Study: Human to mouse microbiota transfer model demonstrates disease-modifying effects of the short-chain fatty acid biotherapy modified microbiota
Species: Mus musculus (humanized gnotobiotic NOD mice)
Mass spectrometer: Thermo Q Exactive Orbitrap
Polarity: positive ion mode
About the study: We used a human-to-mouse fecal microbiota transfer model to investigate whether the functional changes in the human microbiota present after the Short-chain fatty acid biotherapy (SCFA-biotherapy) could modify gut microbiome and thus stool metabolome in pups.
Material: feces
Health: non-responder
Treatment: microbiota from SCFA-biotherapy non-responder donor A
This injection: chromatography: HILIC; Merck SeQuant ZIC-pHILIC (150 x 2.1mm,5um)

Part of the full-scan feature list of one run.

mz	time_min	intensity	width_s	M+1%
164.1074	8.09	2.8e6	14	-
306.1559	8.09	2.8e6	26	-
221.0951	8.09	2.5e6	38	-
236.1285	8.09	2.4e6	56	-
209.0925	8.09	1.7e6	34	-
246.0873	8.09	1.6e6	12	-
238.1189	8.09	1.0e6	16	-
418.1620	8.10	3.5e6	12	-
350.1435	8.10	1.2e6	20	-
440.1468	8.10	1.1e6	8	-
377.1708	8.12	4.4e6	17	-
521.3077	8.12	3.1e6	29	-
171.0850	8.12	2.0e6	28	-
286.1769	8.12	1.3e6	44	-
187.0720	8.13	1.5e6	17	-
369.1415	8.13	1.5e6	15	-
340.1584	8.13	1.1e6	20	-
396.2241	8.15	1.2e6	13	-
304.1658	8.15	1.1e6	11	-
269.1488	8.16	2.8e6	40	-
228.1347	8.16	2.6e6	14	-
168.0659	8.16	2.4e6	20	-
378.1734	8.16	1.8e6	31	-
521.8084	8.18	1.9e6	30	-
259.0755	8.18	1.8e6	17	-
257.1015	8.18	1.6e6	20	-
131.0706	8.18	1.3e6	33	-
208.1082	8.18	1.1e6	14	-
228.0983	8.19	4.1e6	14	-
377.1452	8.19	1.6e6	15	-
313.1188	8.21	4.5e6	17	-
259.1289	8.21	2.8e6	20	-
386.1444	8.21	1.5e6	49	-
260.0782	8.21	1.3e6	18	-
168.1024	8.21	1.2e6	26	-
167.0820	8.21	1.2e6	21	-
202.0871	8.21	1.0e6	12	-
179.0937	8.22	1.8e6	15	-
259.1656	8.22	1.2e6	22	-
251.1116	8.24	2.6e6	12	-
426.1758	8.24	1.1e6	28	-
159.0656	8.24	1.0e6	24	-
228.1077	8.26	2.9e6	52	-
255.1071	8.26	2.3e6	29	-
243.1067	8.26	1.5e6	48	-
397.1639	8.26	1.3e6	24	-
364.1598	8.26	1.2e6	39	-
407.2657	8.27	4.0e6	29	24
133.0974	8.27	2.0e6	11	-
222.0986	8.27	2.0e6	23	-
330.1678	8.27	1.8e6	15	-
301.1763	8.27	1.1e6	56	-
295.1503	8.27	1.1e6	13	-
344.1329	8.29	2.5e6	40	-
159.0849	8.29	2.0e6	47	-
217.1187	8.29	1.5e6	65	-
246.1130	8.29	1.3e6	14	-
254.1137	8.29	1.1e6	19	-
307.2022	8.29	1.0e6	29	-
342.1191	8.30	2.2e6	50	-
264.1453	8.30	1.9e6	29	-
201.0875	8.30	1.4e6	52	-
468.1872	8.30	1.4e6	19	-
180.0859	8.30	1.4e6	18	-
267.0980	8.30	1.4e6	35	-
273.1093	8.30	1.3e6	18	-
331.1663	8.30	1.2e6	18	-
373.2331	8.30	1.1e6	31	-
353.2027	8.30	1.0e6	14	-
402.1760	8.30	1.0e6	15	-
246.1339	8.32	4.4e6	40	-
224.1398	8.32	3.9e6	24	-
220.0980	8.32	2.4e6	18	-
300.1064	8.32	2.3e6	61	-
287.0708	8.32	1.3e6	17	-
335.1728	8.32	1.1e6	9	-
408.2134	8.33	1.2e6	40	-
225.0873	8.33	1.2e6	46	-
282.1331	8.35	4.6e6	60	-
370.1490	8.35	3.6e6	64	-
352.1993	8.35	2.8e6	19	-
200.1035	8.35	2.3e6	14	-
319.2020	8.35	1.5e6	17	-
506.3076	8.36	2.6e6	21	-
294.1191	8.36	2.0e6	12	-
271.1771	8.36	1.2e6	16	-
151.0394	8.36	1.1e6	15	-
401.2875	8.38	4.8e6	34	-
280.1400	8.38	2.2e6	53	-
182.1182	8.38	2.1e6	15	-
253.6584	8.38	1.8e6	17	-
284.1120	8.39	4.2e6	74	-
311.1032	8.39	4.1e6	16	-
268.1538	8.39	2.8e6	17	-
445.2771	8.39	1.6e6	30	-
380.1924	8.39	1.5e6	14	-
319.1498	8.39	1.4e6	8	-
201.0765	8.39	1.3e6	38	-
282.1195	8.41	1.8e6	25	-
598.1760	8.41	1.0e6	10	-
